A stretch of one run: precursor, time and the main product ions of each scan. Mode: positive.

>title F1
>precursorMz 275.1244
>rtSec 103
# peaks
[115.025, 52]
[117.036, 50]
[118.037, 372]
[120.052, 44]
[130.038, 999]
[131.042, 154]
[132.054, 295]
[142.039, 70]
[143.047, 74]
[144.056, 242]
[146.035, 917]
[158.060, 197]
[170.037, 130]
[188.050, 303]
//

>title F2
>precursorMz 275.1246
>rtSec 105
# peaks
[115.026, 53]
[118.037, 283]
[120.053, 57]
[130.038, 999]
[131.042, 156]
[132.054, 252]
[142.041, 73]
[143.048, 72]
[144.055, 271]
[146.036, 795]
[147.038, 52]
[158.060, 186]
[170.038, 136]
[188.050, 306]
//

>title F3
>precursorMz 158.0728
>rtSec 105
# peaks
[82.947, 150]
[83.981, 181]
[92.989, 618]
[98.945, 184]
[111.999, 196]
[112.963, 109]
[115.025, 206]
[116.031, 85]
[117.029, 115]
[130.975, 234]
[142.039, 143]
[143.047, 999]
[156.056, 83]
[158.075, 111]
//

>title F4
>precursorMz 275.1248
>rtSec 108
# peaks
[98.945, 83]
[118.037, 456]
[120.053, 72]
[130.039, 999]
[131.043, 145]
[132.054, 241]
[142.040, 71]
[143.049, 112]
[144.055, 271]
[146.035, 932]
[147.040, 81]
[158.061, 144]
[170.038, 119]
[188.050, 296]
//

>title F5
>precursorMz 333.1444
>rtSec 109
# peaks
[86.064, 85]
[101.041, 138]
[110.043, 61]
[130.038, 94]
[132.054, 83]
[144.056, 148]
[146.035, 648]
[147.037, 74]
[159.068, 348]
[170.037, 78]
[187.123, 123]
[188.050, 999]
[189.052, 80]
[205.079, 80]
//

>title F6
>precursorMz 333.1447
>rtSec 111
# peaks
[101.040, 50]
[118.036, 55]
[130.039, 36]
[132.054, 58]
[143.093, 32]
[144.056, 92]
[146.036, 420]
[159.068, 227]
[170.038, 50]
[187.124, 55]
[188.050, 999]
[189.053, 60]
[205.078, 81]
[303.118, 34]
//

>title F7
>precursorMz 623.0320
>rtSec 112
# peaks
[289.930, 82]
[331.943, 131]
[351.952, 94]
[393.964, 262]
[413.970, 158]
[415.966, 151]
[455.983, 222]
[457.980, 60]
[475.990, 241]
[477.985, 383]
[540.004, 999]
[541.006, 91]
[558.016, 338]
[623.032, 753]
//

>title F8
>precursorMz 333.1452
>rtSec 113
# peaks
[86.064, 58]
[101.041, 103]
[129.074, 41]
[130.038, 76]
[132.054, 102]
[144.055, 84]
[146.035, 454]
[147.037, 45]
[159.068, 274]
[170.035, 46]
[187.124, 60]
[188.050, 999]
[189.054, 122]
[205.078, 70]
//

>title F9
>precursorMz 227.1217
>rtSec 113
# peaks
[86.027, 473]
[122.996, 213]
[125.044, 999]
[130.038, 258]
[134.997, 301]
[136.085, 326]
[143.048, 659]
[146.036, 219]
[153.077, 334]
[158.074, 776]
[168.060, 318]
[170.047, 216]
[181.076, 629]
[227.123, 334]
//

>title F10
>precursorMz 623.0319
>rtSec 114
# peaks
[289.930, 80]
[331.943, 131]
[351.951, 98]
[393.963, 245]
[413.970, 161]
[415.966, 145]
[455.983, 214]
[457.979, 71]
[475.990, 256]
[477.985, 395]
[540.004, 999]
[541.005, 103]
[558.015, 350]
[623.032, 822]
//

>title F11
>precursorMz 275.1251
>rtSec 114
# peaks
[98.029, 48]
[98.945, 69]
[117.040, 45]
[118.037, 392]
[130.038, 521]
[131.042, 66]
[132.055, 253]
[143.047, 121]
[144.055, 350]
[146.035, 999]
[147.040, 112]
[158.061, 183]
[170.038, 152]
[188.050, 339]
//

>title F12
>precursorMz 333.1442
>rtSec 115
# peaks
[86.065, 48]
[101.041, 84]
[130.038, 100]
[132.054, 87]
[142.097, 37]
[144.055, 102]
[146.036, 393]
[147.039, 40]
[159.068, 249]
[170.037, 64]
[187.124, 88]
[188.050, 999]
[189.054, 87]
[205.079, 51]
//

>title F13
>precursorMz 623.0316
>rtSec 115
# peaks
[289.930, 73]
[331.943, 144]
[351.950, 98]
[393.963, 258]
[413.970, 155]
[415.965, 164]
[455.983, 233]
[457.978, 74]
[475.989, 244]
[477.985, 403]
[540.003, 999]
[541.006, 86]
[558.014, 342]
[623.031, 859]
//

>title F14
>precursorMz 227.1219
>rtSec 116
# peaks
[84.011, 225]
[86.027, 579]
[114.026, 436]
[114.063, 253]
[125.044, 999]
[130.039, 187]
[136.086, 288]
[143.049, 248]
[153.077, 355]
[158.073, 321]
[168.057, 194]
[170.047, 263]
[181.076, 565]
[227.122, 836]
//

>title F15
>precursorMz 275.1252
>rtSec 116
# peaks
[98.027, 52]
[98.945, 42]
[118.037, 508]
[130.038, 389]
[131.043, 76]
[132.055, 282]
[142.040, 60]
[143.048, 145]
[144.056, 316]
[146.036, 999]
[147.038, 72]
[158.060, 185]
[170.037, 158]
[188.050, 369]
//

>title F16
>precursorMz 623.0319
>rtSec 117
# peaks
[289.931, 87]
[331.942, 140]
[351.950, 110]
[393.963, 264]
[413.970, 153]
[415.967, 150]
[455.982, 221]
[457.978, 70]
[475.989, 247]
[477.985, 399]
[540.003, 999]
[541.004, 87]
[558.014, 345]
[623.031, 834]
//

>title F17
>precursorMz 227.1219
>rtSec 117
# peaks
[86.027, 718]
[92.989, 123]
[114.026, 293]
[114.063, 277]
[125.044, 708]
[136.086, 376]
[143.051, 209]
[153.079, 230]
[153.115, 137]
[158.072, 200]
[170.047, 357]
[181.076, 413]
[199.125, 280]
[227.122, 999]
//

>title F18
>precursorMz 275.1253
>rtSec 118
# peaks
[98.030, 52]
[98.944, 67]
[115.025, 45]
[118.037, 420]
[130.038, 276]
[132.055, 281]
[142.039, 68]
[143.047, 107]
[144.055, 309]
[146.035, 999]
[147.038, 90]
[158.061, 155]
[170.038, 112]
[188.051, 374]
//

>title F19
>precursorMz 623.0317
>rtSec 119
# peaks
[289.931, 83]
[331.943, 132]
[351.951, 100]
[393.964, 257]
[413.970, 156]
[415.966, 148]
[455.983, 218]
[457.978, 60]
[475.990, 240]
[477.985, 397]
[540.003, 999]
[541.005, 87]
[558.014, 328]
[623.031, 794]
//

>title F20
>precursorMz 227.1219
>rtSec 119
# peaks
[68.014, 154]
[86.027, 685]
[86.064, 203]
[114.026, 328]
[114.062, 334]
[125.044, 636]
[136.087, 393]
[143.052, 170]
[153.078, 155]
[153.115, 173]
[170.047, 320]
[181.076, 353]
[199.124, 379]
[227.122, 999]
//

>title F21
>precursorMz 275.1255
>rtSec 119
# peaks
[91.023, 55]
[115.025, 54]
[117.030, 58]
[118.037, 504]
[130.038, 258]
[132.054, 300]
[142.040, 112]
[143.047, 121]
[144.056, 351]
[146.035, 999]
[147.037, 70]
[158.060, 249]
[170.037, 156]
[188.049, 386]
//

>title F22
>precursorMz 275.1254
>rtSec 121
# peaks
[98.029, 117]
[98.945, 107]
[118.037, 407]
[130.039, 197]
[131.042, 69]
[132.055, 295]
[142.040, 97]
[143.047, 167]
[144.055, 302]
[146.035, 999]
[147.039, 75]
[158.060, 258]
[170.038, 175]
[188.050, 378]
//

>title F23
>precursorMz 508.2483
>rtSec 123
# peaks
[86.063, 157]
[110.042, 999]
[111.044, 107]
[127.058, 134]
[136.051, 148]
[155.058, 114]
[171.055, 162]
[183.131, 105]
[189.068, 197]
[227.097, 581]
[228.100, 112]
[391.201, 273]
[419.197, 191]
[508.248, 504]
//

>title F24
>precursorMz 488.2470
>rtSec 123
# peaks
[70.030, 355]
[115.059, 181]
[120.053, 391]
[129.076, 222]
[130.024, 176]
[130.975, 225]
[147.052, 451]
[148.987, 134]
[155.058, 222]
[217.115, 484]
[244.112, 999]
[245.112, 373]
[341.171, 655]
[342.175, 255]
//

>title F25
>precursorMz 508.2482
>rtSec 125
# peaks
[110.042, 999]
[127.058, 166]
[129.076, 159]
[136.048, 140]
[155.057, 155]
[171.054, 141]
[183.128, 133]
[189.066, 165]
[209.083, 115]
[227.096, 498]
[228.098, 114]
[391.200, 291]
[419.198, 142]
[508.244, 370]
//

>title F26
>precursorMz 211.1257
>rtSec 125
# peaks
[70.030, 869]
[86.063, 220]
[98.029, 470]
[110.030, 160]
[114.063, 469]
[122.994, 203]
[134.995, 161]
[138.101, 784]
[153.041, 146]
[154.049, 999]
[155.131, 244]
[183.129, 288]
[194.096, 157]
[211.126, 770]
//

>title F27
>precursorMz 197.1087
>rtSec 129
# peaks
[70.030, 394]
[72.045, 161]
[98.028, 214]
[98.945, 286]
[116.957, 97]
[124.085, 571]
[124.993, 96]
[132.932, 177]
[141.112, 79]
[150.946, 134]
[153.041, 145]
[154.050, 999]
[169.111, 247]
[197.108, 313]
//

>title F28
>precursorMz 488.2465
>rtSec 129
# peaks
[70.030, 294]
[86.064, 180]
[120.053, 514]
[127.061, 214]
[129.076, 189]
[147.053, 328]
[155.058, 170]
[171.054, 195]
[217.115, 520]
[244.113, 999]
[245.114, 430]
[259.098, 170]
[341.171, 855]
[342.173, 181]
//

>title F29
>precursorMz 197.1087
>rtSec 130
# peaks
[70.030, 572]
[72.046, 153]
[98.029, 366]
[98.945, 235]
[100.045, 141]
[124.085, 460]
[124.992, 105]
[132.932, 171]
[150.944, 223]
[153.041, 286]
[154.050, 999]
[155.054, 88]
[169.110, 344]
[197.109, 309]
//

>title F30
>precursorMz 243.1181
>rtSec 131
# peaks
[70.030, 81]
[84.011, 999]
[84.047, 149]
[86.064, 491]
[98.943, 214]
[103.024, 142]
[110.045, 75]
[116.956, 152]
[120.053, 278]
[129.041, 101]
[130.039, 78]
[141.075, 90]
[154.048, 195]
[197.109, 158]
//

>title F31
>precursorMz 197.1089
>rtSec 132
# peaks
[70.030, 396]
[98.029, 280]
[98.945, 297]
[116.956, 123]
[124.084, 371]
[124.992, 96]
[132.931, 231]
[141.112, 123]
[150.944, 186]
[153.042, 164]
[154.050, 999]
[169.111, 195]
[180.080, 93]
[197.109, 281]
//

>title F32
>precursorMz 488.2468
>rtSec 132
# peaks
[70.030, 401]
[86.063, 181]
[120.053, 426]
[129.076, 217]
[130.022, 170]
[147.051, 599]
[155.058, 189]
[171.055, 230]
[183.127, 233]
[217.115, 456]
[244.114, 999]
[245.115, 415]
[341.172, 663]
[342.174, 366]
//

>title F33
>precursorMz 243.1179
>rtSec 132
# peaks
[70.030, 102]
[84.011, 999]
[84.048, 133]
[86.064, 638]
[98.944, 346]
[103.023, 124]
[110.042, 233]
[116.958, 271]
[120.053, 240]
[134.971, 126]
[141.076, 98]
[154.049, 225]
[181.077, 102]
[197.109, 268]
//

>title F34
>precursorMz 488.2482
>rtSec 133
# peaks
[70.030, 457]
[104.023, 255]
[120.053, 643]
[129.075, 292]
[130.023, 259]
[147.052, 732]
[183.128, 548]
[211.126, 259]
[217.116, 501]
[244.113, 999]
[245.114, 393]
[341.172, 621]
[342.174, 402]
[357.203, 250]
//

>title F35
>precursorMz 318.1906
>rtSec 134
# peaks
[70.030, 48]
[72.046, 140]
[84.048, 60]
[86.064, 51]
[87.023, 55]
[110.042, 67]
[114.063, 186]
[120.054, 40]
[129.075, 122]
[136.051, 44]
[159.090, 999]
[160.093, 61]
[175.094, 27]
[187.088, 36]
//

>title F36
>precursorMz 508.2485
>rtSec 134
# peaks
[70.030, 91]
[86.064, 105]
[110.042, 999]
[127.059, 105]
[129.076, 123]
[143.057, 99]
[155.058, 211]
[171.055, 124]
[189.066, 97]
[209.084, 94]
[227.097, 534]
[391.201, 339]
[419.196, 186]
[508.246, 417]
//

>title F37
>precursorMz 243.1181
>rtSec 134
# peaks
[70.030, 112]
[84.011, 999]
[84.047, 127]
[86.064, 539]
[98.945, 377]
[103.023, 98]
[110.042, 152]
[116.959, 136]
[120.053, 368]
[129.040, 107]
[130.024, 106]
[134.969, 143]
[154.049, 246]
[197.111, 161]
//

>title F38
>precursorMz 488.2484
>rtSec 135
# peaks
[70.030, 539]
[104.023, 488]
[120.053, 503]
[130.023, 348]
[147.052, 999]
[183.128, 942]
[201.087, 406]
[211.126, 322]
[217.115, 381]
[229.083, 343]
[244.113, 985]
[245.115, 393]
[341.171, 662]
[342.173, 513]
//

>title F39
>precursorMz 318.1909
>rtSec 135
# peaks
[70.030, 42]
[72.046, 134]
[84.047, 59]
[86.063, 62]
[87.023, 46]
[110.042, 55]
[114.062, 161]
[120.054, 52]
[129.075, 58]
[136.050, 35]
[156.054, 26]
[159.090, 999]
[160.093, 66]
[187.087, 30]
//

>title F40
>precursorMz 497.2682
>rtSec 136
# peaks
[70.030, 248]
[86.027, 76]
[86.063, 98]
[115.058, 97]
[127.060, 460]
[129.075, 174]
[133.034, 92]
[155.057, 710]
[156.058, 103]
[171.054, 177]
[213.069, 158]
[226.101, 90]
[230.096, 999]
[231.099, 141]
//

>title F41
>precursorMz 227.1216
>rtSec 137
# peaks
[68.014, 30]
[70.030, 54]
[84.011, 30]
[86.028, 36]
[86.063, 37]
[114.027, 31]
[125.044, 573]
[137.082, 35]
[143.047, 38]
[153.078, 114]
[153.114, 35]
[158.073, 58]
[181.076, 999]
[182.080, 52]
//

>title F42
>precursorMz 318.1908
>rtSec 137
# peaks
[70.030, 38]
[72.045, 135]
[84.048, 66]
[86.064, 59]
[87.023, 48]
[110.042, 52]
[114.063, 205]
[115.059, 30]
[120.053, 46]
[129.075, 86]
[136.049, 32]
[159.089, 999]
[160.092, 51]
[187.087, 36]
//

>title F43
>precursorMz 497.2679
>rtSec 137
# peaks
[70.030, 325]
[86.027, 137]
[115.057, 103]
[127.060, 600]
[129.075, 255]
[143.056, 102]
[155.058, 879]
[169.112, 103]
[171.054, 221]
[189.066, 108]
[212.121, 122]
[213.068, 154]
[230.096, 999]
[231.099, 160]
//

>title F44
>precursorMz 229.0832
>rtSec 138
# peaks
[70.030, 61]
[84.011, 30]
[98.029, 22]
[125.044, 507]
[126.047, 32]
[130.039, 35]
[143.048, 80]
[153.079, 117]
[157.065, 21]
[158.073, 127]
[168.058, 42]
[181.076, 999]
[182.080, 64]
[183.072, 28]
//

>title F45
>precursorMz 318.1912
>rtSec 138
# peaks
[70.030, 52]
[72.046, 118]
[84.048, 71]
[86.063, 63]
[87.023, 49]
[110.042, 74]
[114.062, 162]
[115.059, 29]
[120.053, 34]
[127.060, 37]
[129.075, 74]
[136.051, 28]
[159.089, 999]
[160.094, 45]
//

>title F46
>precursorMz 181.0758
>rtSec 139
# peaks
[70.030, 203]
[84.013, 48]
[84.049, 46]
[98.030, 74]
[98.945, 111]
[114.025, 49]
[115.023, 70]
[121.048, 55]
[125.044, 999]
[135.066, 143]
[153.078, 176]
[153.114, 45]
[181.075, 889]
//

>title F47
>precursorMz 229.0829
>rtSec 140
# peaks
[70.030, 70]
[84.011, 33]
[115.026, 31]
[125.044, 519]
[130.038, 37]
[143.048, 97]
[146.036, 27]
[153.078, 108]
[154.041, 31]
[158.073, 170]
[168.057, 57]
[181.076, 999]
[182.079, 64]
[183.071, 248]
//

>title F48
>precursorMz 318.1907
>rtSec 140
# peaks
[70.029, 47]
[72.046, 117]
[84.048, 54]
[86.064, 56]
[87.023, 42]
[110.042, 36]
[114.063, 139]
[115.059, 23]
[120.053, 48]
[127.059, 25]
[129.075, 70]
[159.089, 999]
[160.093, 55]
[231.154, 23]
//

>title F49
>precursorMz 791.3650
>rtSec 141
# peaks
[129.076, 464]
[299.160, 308]
[382.200, 228]
[400.209, 217]
[483.252, 297]
[501.263, 229]
[527.243, 241]
[545.257, 220]
[556.307, 245]
[614.295, 294]
[632.307, 537]
[676.299, 579]
[747.375, 207]
[791.364, 999]
//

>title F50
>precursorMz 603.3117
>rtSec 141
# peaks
[70.030, 77]
[129.076, 60]
[136.050, 108]
[147.052, 164]
[155.058, 63]
[169.111, 130]
[171.055, 60]
[189.066, 63]
[197.109, 210]
[233.112, 66]
[244.113, 999]
[245.116, 150]
[407.185, 84]
[603.312, 170]
//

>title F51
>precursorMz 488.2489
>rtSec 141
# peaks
[70.030, 397]
[104.023, 520]
[120.053, 298]
[130.023, 339]
[147.052, 987]
[183.128, 999]
[201.087, 399]
[211.125, 439]
[229.083, 341]
[244.113, 571]
[260.146, 400]
[341.172, 342]
[342.175, 568]
[357.204, 460]
//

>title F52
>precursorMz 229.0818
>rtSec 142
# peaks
[70.029, 26]
[115.026, 65]
[125.044, 293]
[142.040, 49]
[143.047, 52]
[146.035, 32]
[153.078, 58]
[158.073, 78]
[168.054, 49]
[181.076, 585]
[182.079, 42]
[183.071, 999]
[184.074, 78]
[229.080, 54]
//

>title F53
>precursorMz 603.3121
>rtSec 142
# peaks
[70.030, 59]
[136.050, 106]
[147.052, 174]
[169.111, 123]
[189.066, 55]
[197.109, 196]
[227.086, 65]
[233.112, 56]
[244.113, 999]
[245.116, 137]
[261.109, 57]
[407.185, 89]
[504.240, 56]
[603.311, 183]
//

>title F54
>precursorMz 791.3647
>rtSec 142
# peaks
[129.076, 506]
[171.054, 304]
[189.068, 276]
[299.159, 362]
[400.211, 308]
[483.251, 341]
[501.262, 273]
[527.242, 272]
[545.255, 292]
[556.306, 282]
[614.298, 382]
[632.305, 599]
[676.297, 545]
[791.364, 999]
//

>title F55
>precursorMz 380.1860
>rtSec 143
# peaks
[70.030, 187]
[84.012, 137]
[129.075, 103]
[130.023, 568]
[147.052, 326]
[183.103, 113]
[183.128, 133]
[227.096, 113]
[255.094, 204]
[272.121, 999]
[273.124, 152]
[315.166, 545]
[316.169, 98]
[375.172, 379]
//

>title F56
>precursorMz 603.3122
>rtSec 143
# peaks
[70.030, 69]
[136.049, 85]
[147.052, 182]
[155.058, 60]
[169.112, 130]
[171.054, 57]
[197.109, 174]
[227.086, 63]
[233.112, 74]
[244.113, 999]
[245.116, 152]
[261.110, 60]
[407.186, 85]
[603.311, 161]
//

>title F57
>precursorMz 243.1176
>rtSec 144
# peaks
[70.029, 80]
[84.012, 999]
[85.015, 44]
[86.064, 727]
[98.945, 142]
[110.042, 91]
[115.058, 33]
[116.957, 54]
[120.053, 200]
[129.075, 49]
[130.023, 71]
[132.075, 155]
[154.050, 39]
[197.109, 100]
//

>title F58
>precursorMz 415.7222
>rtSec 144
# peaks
[70.030, 284]
[115.058, 113]
[129.075, 178]
[136.050, 281]
[143.093, 551]
[171.055, 106]
[175.097, 344]
[226.101, 214]
[233.112, 624]
[261.109, 136]
[286.138, 125]
[383.196, 270]
[400.223, 999]
[401.226, 219]
//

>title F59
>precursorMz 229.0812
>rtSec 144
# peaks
[115.026, 87]
[125.044, 153]
[142.040, 54]
[144.055, 69]
[153.078, 34]
[168.046, 26]
[181.076, 285]
[183.071, 999]
[184.074, 89]
[229.080, 52]
//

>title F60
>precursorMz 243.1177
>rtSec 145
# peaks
[70.029, 64]
[84.011, 999]
[84.048, 46]
[85.015, 34]
[86.064, 583]
[98.945, 68]
[103.024, 43]
[116.957, 34]
[120.053, 149]
[130.039, 33]
[132.075, 144]
[154.049, 59]
[197.108, 65]
[227.067, 102]
//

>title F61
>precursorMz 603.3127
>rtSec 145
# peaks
[70.030, 54]
[136.050, 88]
[147.052, 152]
[169.111, 120]
[197.109, 199]
[227.086, 58]
[233.111, 61]
[244.113, 999]
[245.116, 149]
[261.109, 49]
[360.183, 52]
[407.186, 91]
[504.242, 56]
[603.312, 188]
//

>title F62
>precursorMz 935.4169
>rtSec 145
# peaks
[203.084, 289]
[213.068, 113]
[269.111, 280]
[274.126, 125]
[284.111, 349]
[287.122, 313]
[450.193, 157]
[486.214, 999]
[487.218, 211]
[649.283, 173]
[715.305, 127]
[733.316, 542]
[734.319, 202]
[935.414, 385]
//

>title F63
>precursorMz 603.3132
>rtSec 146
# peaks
[70.030, 64]
[136.050, 96]
[147.052, 170]
[169.112, 135]
[171.054, 39]
[197.109, 183]
[227.085, 58]
[233.111, 75]
[244.113, 999]
[245.116, 142]
[261.109, 46]
[407.186, 84]
[504.241, 49]
[603.312, 160]
//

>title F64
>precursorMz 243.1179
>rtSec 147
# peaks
[84.011, 999]
[86.064, 681]
[97.009, 87]
[98.945, 88]
[105.040, 87]
[120.053, 143]
[123.000, 132]
[132.076, 173]
[139.032, 110]
[166.044, 118]
[184.059, 103]
[197.108, 100]
[199.071, 105]
[227.067, 693]
//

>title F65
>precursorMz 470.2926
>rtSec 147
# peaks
[70.030, 231]
[86.064, 292]
[127.059, 205]
[129.076, 296]
[130.023, 218]
[147.052, 555]
[155.057, 181]
[171.054, 167]
[183.128, 999]
[184.132, 165]
[211.125, 691]
[260.145, 300]
[357.204, 388]
[470.293, 178]
//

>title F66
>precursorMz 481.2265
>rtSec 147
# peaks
[70.030, 303]
[86.028, 189]
[86.064, 414]
[120.053, 201]
[127.060, 278]
[129.076, 388]
[136.050, 965]
[143.057, 184]
[148.036, 291]
[155.058, 269]
[171.055, 309]
[193.077, 999]
[221.074, 248]
[261.129, 288]
//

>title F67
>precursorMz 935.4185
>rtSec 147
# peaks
[155.059, 882]
[171.056, 565]
[189.066, 879]
[203.082, 464]
[242.099, 416]
[244.113, 756]
[268.115, 410]
[284.109, 453]
[286.128, 527]
[486.215, 999]
[553.258, 463]
[931.466, 416]
[932.432, 592]
[933.440, 456]
//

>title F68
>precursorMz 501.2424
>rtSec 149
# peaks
[70.030, 186]
[86.064, 109]
[127.060, 130]
[129.076, 168]
[130.023, 146]
[143.056, 93]
[147.052, 464]
[155.058, 174]
[171.054, 130]
[187.065, 181]
[227.086, 116]
[230.111, 83]
[244.113, 999]
[245.116, 151]
//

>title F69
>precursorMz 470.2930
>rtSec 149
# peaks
[70.030, 429]
[86.027, 288]
[86.064, 330]
[127.060, 357]
[129.075, 660]
[136.050, 290]
[147.051, 620]
[155.057, 327]
[171.054, 444]
[183.128, 999]
[189.067, 636]
[211.125, 597]
[260.144, 286]
[357.205, 361]
//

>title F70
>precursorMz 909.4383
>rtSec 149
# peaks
[155.058, 537]
[171.054, 233]
[189.067, 329]
[226.102, 224]
[244.113, 344]
[268.116, 253]
[286.127, 583]
[456.205, 211]
[553.260, 827]
[554.260, 224]
[610.286, 369]
[624.299, 262]
[906.423, 210]
[909.436, 999]
//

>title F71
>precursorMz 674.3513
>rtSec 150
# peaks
[70.030, 34]
[143.093, 29]
[147.052, 118]
[171.054, 24]
[171.091, 27]
[227.086, 40]
[233.112, 138]
[244.113, 999]
[245.116, 131]
[261.108, 75]
[268.151, 49]
[407.185, 46]
[504.241, 179]
[505.245, 64]
//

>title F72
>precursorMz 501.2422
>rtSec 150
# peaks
[70.030, 169]
[99.025, 68]
[127.060, 114]
[129.075, 163]
[130.023, 156]
[147.052, 530]
[155.057, 114]
[159.068, 69]
[171.054, 115]
[187.065, 168]
[227.085, 134]
[230.112, 107]
[244.113, 999]
[245.116, 152]
//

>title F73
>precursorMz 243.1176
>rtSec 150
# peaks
[84.011, 630]
[84.048, 268]
[86.064, 373]
[97.009, 168]
[98.944, 293]
[120.054, 286]
[122.999, 270]
[139.030, 259]
[154.048, 184]
[166.045, 254]
[167.030, 155]
[184.057, 161]
[199.072, 301]
[227.068, 999]
//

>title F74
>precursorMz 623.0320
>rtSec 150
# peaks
[155.057, 99]
[171.054, 151]
[189.067, 86]
[331.944, 122]
[351.951, 91]
[393.963, 244]
[413.971, 131]
[415.966, 119]
[455.983, 197]
[475.989, 245]
[477.985, 399]
[540.004, 999]
[558.014, 323]
[623.031, 940]
//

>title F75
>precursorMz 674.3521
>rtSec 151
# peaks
[70.030, 32]
[143.093, 27]
[147.052, 124]
[171.091, 25]
[227.086, 42]
[233.112, 140]
[234.115, 24]
[244.113, 999]
[245.116, 137]
[261.109, 77]
[268.151, 46]
[407.186, 47]
[504.242, 171]
[505.245, 56]
//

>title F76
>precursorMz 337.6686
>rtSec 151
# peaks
[70.030, 213]
[72.046, 146]
[84.012, 60]
[130.023, 288]
[136.050, 208]
[143.093, 699]
[147.052, 562]
[171.090, 105]
[227.085, 228]
[233.112, 481]
[234.114, 64]
[244.113, 999]
[245.116, 109]
[261.109, 160]
//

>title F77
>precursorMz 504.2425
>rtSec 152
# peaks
[70.030, 188]
[86.027, 81]
[115.058, 76]
[127.059, 98]
[129.075, 157]
[130.023, 149]
[147.052, 445]
[155.058, 133]
[171.054, 137]
[187.065, 140]
[227.086, 127]
[233.112, 73]
[244.113, 999]
[245.117, 195]
//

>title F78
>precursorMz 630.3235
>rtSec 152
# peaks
[70.030, 48]
[129.076, 88]
[147.052, 193]
[171.054, 52]
[217.101, 75]
[227.085, 66]
[240.118, 79]
[244.113, 999]
[245.116, 161]
[312.180, 53]
[369.183, 84]
[387.195, 74]
[391.189, 99]
[630.324, 220]
//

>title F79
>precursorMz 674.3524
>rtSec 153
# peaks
[70.030, 35]
[143.093, 26]
[147.052, 129]
[171.091, 26]
[227.086, 44]
[233.112, 145]
[234.115, 22]
[244.113, 999]
[245.116, 133]
[261.109, 80]
[268.151, 45]
[407.186, 47]
[504.242, 151]
[505.245, 51]
//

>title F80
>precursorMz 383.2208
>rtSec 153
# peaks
[70.030, 160]
[86.064, 61]
[110.042, 46]
[116.042, 77]
[120.053, 34]
[127.060, 999]
[128.063, 69]
[129.075, 45]
[155.058, 984]
[156.060, 99]
[183.128, 38]
[215.121, 137]
[240.155, 60]
[268.150, 42]
//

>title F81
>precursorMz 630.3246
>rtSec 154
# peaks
[129.075, 118]
[147.052, 174]
[171.055, 84]
[197.109, 106]
[217.101, 156]
[240.118, 83]
[244.113, 999]
[245.116, 169]
[312.180, 99]
[318.154, 74]
[369.184, 94]
[391.189, 91]
[411.252, 115]
[630.324, 209]
//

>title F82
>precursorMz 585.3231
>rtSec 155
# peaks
[115.058, 135]
[148.036, 164]
[169.111, 200]
[171.054, 136]
[197.109, 303]
[198.105, 240]
[226.101, 999]
[227.104, 145]
[325.176, 249]
[339.193, 267]
[371.184, 151]
[486.252, 499]
[487.254, 162]
[585.323, 353]
//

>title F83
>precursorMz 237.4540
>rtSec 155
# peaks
[70.029, 196]
[84.048, 477]
[95.028, 81]
[98.949, 117]
[103.024, 165]
[110.042, 999]
[120.052, 769]
[129.076, 314]
[130.041, 112]
[136.052, 80]
[176.096, 212]
[178.110, 89]
[209.072, 84]
[235.100, 130]
//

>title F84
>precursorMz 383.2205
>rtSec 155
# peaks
[70.030, 283]
[84.048, 89]
[86.064, 144]
[110.042, 118]
[116.042, 96]
[120.053, 87]
[127.060, 999]
[129.075, 149]
[136.049, 88]
[155.058, 956]
[156.058, 103]
[169.112, 95]
[215.121, 466]
[272.146, 95]
//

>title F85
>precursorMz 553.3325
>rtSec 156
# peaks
[70.030, 55]
[130.023, 42]
[147.052, 216]
[169.111, 37]
[183.128, 157]
[197.109, 29]
[211.126, 249]
[212.129, 40]
[227.086, 64]
[244.113, 999]
[245.116, 150]
[310.201, 39]
[343.188, 33]
[553.332, 98]
//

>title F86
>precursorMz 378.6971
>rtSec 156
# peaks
[70.030, 211]
[84.048, 292]
[110.042, 768]
[120.053, 176]
[129.076, 823]
[166.039, 388]
[223.138, 202]
[226.101, 166]
[234.107, 224]
[235.104, 156]
[244.113, 148]
[251.135, 412]
[263.124, 999]
[264.128, 176]
//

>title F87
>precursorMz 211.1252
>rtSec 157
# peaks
[70.030, 302]
[86.064, 225]
[98.029, 228]
[111.998, 39]
[114.063, 99]
[127.060, 36]
[138.102, 496]
[153.042, 141]
[154.050, 999]
[155.056, 85]
[155.130, 153]
[183.128, 260]
[194.098, 41]
[211.125, 368]
//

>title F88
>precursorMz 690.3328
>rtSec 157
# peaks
[70.030, 316]
[120.053, 363]
[127.059, 399]
[129.076, 407]
[155.057, 622]
[171.055, 716]
[187.087, 272]
[189.066, 691]
[217.064, 999]
[229.102, 398]
[230.097, 419]
[244.113, 387]
[316.138, 489]
[445.186, 287]
//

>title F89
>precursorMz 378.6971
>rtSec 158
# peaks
[70.030, 254]
[84.048, 351]
[110.042, 954]
[120.053, 216]
[129.076, 832]
[166.039, 438]
[223.138, 178]
[226.102, 153]
[234.106, 247]
[235.104, 161]
[244.114, 153]
[251.135, 422]
[263.124, 999]
[264.128, 188]
//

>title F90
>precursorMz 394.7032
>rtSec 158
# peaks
[84.012, 421]
[86.064, 646]
[102.025, 503]
[112.058, 246]
[132.075, 766]
[197.109, 471]
[227.086, 216]
[241.114, 943]
[243.118, 501]
[258.142, 373]
[269.111, 493]
[286.138, 984]
[371.232, 999]
[372.234, 218]
//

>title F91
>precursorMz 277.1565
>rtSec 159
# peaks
[70.030, 245]
[84.012, 201]
[86.064, 105]
[120.053, 999]
[121.056, 92]
[130.023, 159]
[147.051, 83]
[166.064, 235]
[169.111, 162]
[183.128, 249]
[211.126, 284]
[227.087, 83]
[231.096, 85]
[244.114, 104]
//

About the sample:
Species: Staphylococcus sp.
Acquired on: impact HD
This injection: material: culture extract of skin isolate; extract: SPE HLB, 100% MeOH elution; medium: TSB; setting: human skin isolate
Study: Human Skin Microbiome Isolates
Accession: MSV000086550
